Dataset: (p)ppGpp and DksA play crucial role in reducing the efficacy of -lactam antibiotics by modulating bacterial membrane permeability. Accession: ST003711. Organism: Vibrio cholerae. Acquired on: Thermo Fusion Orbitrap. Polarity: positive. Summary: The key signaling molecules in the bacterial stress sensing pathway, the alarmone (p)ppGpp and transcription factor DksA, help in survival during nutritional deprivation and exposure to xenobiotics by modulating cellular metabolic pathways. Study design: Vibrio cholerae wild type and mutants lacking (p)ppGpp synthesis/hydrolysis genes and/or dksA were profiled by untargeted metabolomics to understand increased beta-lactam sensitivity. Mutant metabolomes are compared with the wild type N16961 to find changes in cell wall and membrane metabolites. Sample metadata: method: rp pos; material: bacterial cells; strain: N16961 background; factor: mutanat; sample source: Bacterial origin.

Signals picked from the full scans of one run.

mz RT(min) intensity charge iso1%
325.135 12.08 7.9e3 - -
141.091 12.08 7.8e3 - -
319.142 12.08 7.3e3 - -
152.947 12.08 6.1e3 - -
149.953 12.08 5.2e3 - -
88.991 12.10 3.0e4 - -
158.963 12.10 3.0e4 - -
285.191 12.10 2.1e4 - -
160.960 12.10 1.8e4 - -
371.174 12.10 7.4e3 - -
195.138 12.10 6.3e3 - -
281.945 12.10 5.7e3 - -
169.047 12.10 4.1e3 - -
135.032 12.13 3.3e4 - -
80.948 12.13 1.2e4 - -
318.159 12.13 6.6e3 - -
181.122 12.13 5.7e3 - -
227.896 12.13 5.4e3 - -
217.867 12.13 5.3e3 - -
200.032 12.13 4.9e3 - -
82.945 12.13 4.9e3 - -
220.935 12.13 4.5e3 - -
161.030 12.13 3.9e3 - -
325.178 12.16 9.6e3 - -
577.967 12.16 6.2e3 - -
138.055 12.16 4.2e3 - -
209.115 12.16 4.2e3 - -
129.030 12.19 2.1e4 - -
140.032 12.19 1.4e4 - -
167.107 12.19 1.2e4 - -
237.182 12.19 9.7e3 - -
255.136 12.19 6.7e3 - -
224.966 12.19 5.6e3 - -
457.271 12.19 5.2e3 - -
187.097 12.19 4.8e3 - -
90.977 12.19 4.0e3 - -
192.008 12.22 7.5e3 - -
197.115 12.22 7.2e3 - -
104.071 12.22 4.8e3 - -
235.191 12.22 4.0e3 - -
123.003 12.25 2.1e4 - -
299.198 12.25 1.5e4 - -
256.079 12.25 7.7e3 - -
241.205 12.28 1.1e4 - -
175.988 12.28 5.0e3 - -
206.067 12.28 4.6e3 - -
273.206 12.28 4.4e3 - -
205.012 12.31 1.3e4 - -
315.157 12.31 3.5e3 - -
203.143 12.34 4.4e3 - -
151.006 12.34 4.2e3 - -
181.084 12.34 3.9e3 - -
194.147 12.34 3.8e3 - -
255.172 12.37 2.2e4 - -
219.028 12.37 8.5e3 - -
217.107 12.37 5.9e3 - -
207.159 12.37 5.6e3 - -
233.077 12.37 4.3e3 - -
113.019 12.40 1.4e4 - -
240.165 12.40 1.4e4 - -
483.076 12.40 4.8e3 - -
428.382 12.40 4.4e3 - -
520.140 12.40 4.0e3 - -
118.094 12.40 3.8e3 - -
521.136 12.40 3.8e3 - -
107.967 12.43 1.5e4 - -
159.982 12.43 1.0e4 - -
234.946 12.43 6.8e3 - -
229.180 12.43 4.8e3 - -
316.133 12.43 4.7e3 - -
95.061 12.43 4.4e3 - -
477.146 12.46 3.1e4 1 32
187.001 12.46 5.7e3 - -
144.102 12.46 3.8e3 - -
352.282 12.46 3.7e3 - -
196.003 12.49 8.3e3 - -
116.017 12.49 6.1e3 - -
231.011 12.49 5.2e3 - -
392.288 12.49 5.0e3 - -
151.975 12.49 4.7e3 - -
295.009 12.49 4.3e3 - -
151.006 12.49 4.1e3 - -
112.076 12.49 3.6e3 - -
215.128 12.49 3.3e3 - -
217.032 12.52 1.1e4 - -
139.055 12.52 1.1e4 - -
100.076 12.52 7.3e3 - -
307.186 12.52 4.6e3 - -
151.148 12.52 4.3e3 - -
108.081 12.52 3.9e3 - -
136.990 12.55 1.7e4 - -
305.190 12.55 7.1e3 - -
277.214 12.55 5.1e3 - -
155.070 12.55 4.5e3 - -
247.112 12.55 4.4e3 - -
135.023 12.58 2.4e4 - -
129.055 12.58 4.8e3 - -
205.122 12.58 4.7e3 - -
274.939 12.61 5.4e3 - -
149.997 12.64 1.5e4 - -
